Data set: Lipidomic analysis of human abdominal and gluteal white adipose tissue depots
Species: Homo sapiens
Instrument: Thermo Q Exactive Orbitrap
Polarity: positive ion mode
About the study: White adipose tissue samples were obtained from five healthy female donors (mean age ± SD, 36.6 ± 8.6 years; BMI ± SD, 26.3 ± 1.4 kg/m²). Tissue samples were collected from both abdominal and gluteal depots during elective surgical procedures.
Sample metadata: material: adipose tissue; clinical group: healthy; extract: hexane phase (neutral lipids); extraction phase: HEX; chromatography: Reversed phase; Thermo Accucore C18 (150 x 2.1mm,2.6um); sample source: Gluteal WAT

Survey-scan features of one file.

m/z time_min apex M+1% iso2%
461.328 10.59 2.1e5 - -
290.867 10.59 1.6e5 - -
253.216 10.59 1.3e5 - -
417.803 10.59 1.1e5 - -
263.237 10.59 8.4e4 - -
731.491 10.64 1.1e6 52 17
745.492 10.64 7.8e5 51 -
721.507 10.64 7.3e5 47 -
770.414 10.64 5.7e5 - -
664.533 10.64 4.6e5 - -
743.392 10.64 4.0e5 66 -
821.409 10.64 3.8e5 - -
780.534 10.64 3.7e5 39 -
495.227 10.64 3.6e5 - -
648.428 10.64 3.4e5 - -
805.386 10.64 2.5e5 - -
1045.649 10.64 2.4e5 73 -
552.302 10.64 2.4e5 - -
662.902 10.64 2.1e5 - -
792.605 10.64 2.1e5 - -
668.620 10.64 1.7e5 - -
527.435 10.64 1.6e5 - -
265.217 10.64 1.4e5 - -
722.530 10.68 1.3e6 - -
752.538 10.68 1.2e6 47 -
835.524 10.68 4.5e5 51 -
1075.712 10.68 3.7e5 77 -
708.575 10.68 3.4e5 - -
272.945 10.68 1.1e5 - -
1071.760 10.68 9.4e4 - -
454.866 10.68 9.0e4 - -
284.910 10.68 7.0e4 - -
396.907 10.72 9.9e4 - -
564.499 10.77 8.4e5 38 -
547.473 10.77 6.9e5 - -
637.971 10.77 1.4e5 - -
476.308 10.77 7.4e4 - -
608.526 10.82 1.4e6 40 -
582.510 10.82 8.4e5 41 -
613.481 10.82 7.1e5 - -
587.465 10.82 5.4e5 37 -
614.484 10.82 4.7e5 26 -
337.274 10.82 1.2e5 - -
421.336 10.82 1.1e5 - -
356.910 10.82 1.1e5 - -
528.499 10.82 8.2e4 - -
284.870 10.82 8.0e4 - -
786.601 10.82 7.6e4 - -
513.420 10.82 6.5e4 - -
629.456 10.86 2.1e5 - -
533.455 10.86 1.7e5 - -
615.958 10.86 1.4e5 - -
334.876 10.86 8.1e4 - -
514.877 10.86 7.3e4 - -
312.253 10.86 7.3e4 - -
430.377 10.86 6.6e4 - -
317.886 10.90 1.1e5 - -
301.293 10.95 6.7e4 - -
561.110 10.95 6.4e4 - -
513.389 10.95 6.1e4 - -
550.218 11.00 4.2e5 53 30
598.505 11.00 2.7e5 42 -
603.460 11.00 1.5e5 - -
704.010 11.00 8.3e4 - -
579.428 11.00 6.9e4 - -
386.878 11.00 5.8e4 - -
634.541 11.04 1.0e6 43 -
639.497 11.04 5.2e5 33 -
655.471 11.04 1.1e5 - -
518.458 11.04 6.7e4 - -
537.362 11.08 1.3e5 - -
760.585 11.08 1.0e5 - -
385.873 11.08 8.7e4 - -
532.883 11.08 6.7e4 - -
372.066 11.08 5.8e4 - -
792.672 11.08 5.5e4 - -
363.172 11.08 4.9e4 - -
546.455 11.13 4.0e5 29 -
927.673 11.13 1.1e5 - -
535.439 11.13 1.0e5 - -
453.862 11.13 7.3e4 - -
627.540 11.13 6.4e4 - -
563.822 11.13 5.8e4 - -
726.024 11.13 5.7e4 - -
626.216 11.13 5.2e4 - -
538.520 11.17 6.9e5 40 -
520.510 11.17 2.4e5 - -
734.570 11.17 1.1e5 - -
550.418 11.17 1.0e5 - -
656.549 11.17 6.5e4 - -
629.556 11.17 5.9e4 - -
560.502 11.22 4.9e5 - -
581.562 11.22 9.9e4 - -
330.264 11.22 6.6e4 - -
765.644 11.22 5.5e4 - -
719.855 11.22 5.5e4 - -
624.521 11.26 1.8e5 42 -
629.477 11.26 9.8e4 - -
346.010 11.26 5.7e4 - -
613.481 11.31 3.2e5 - -
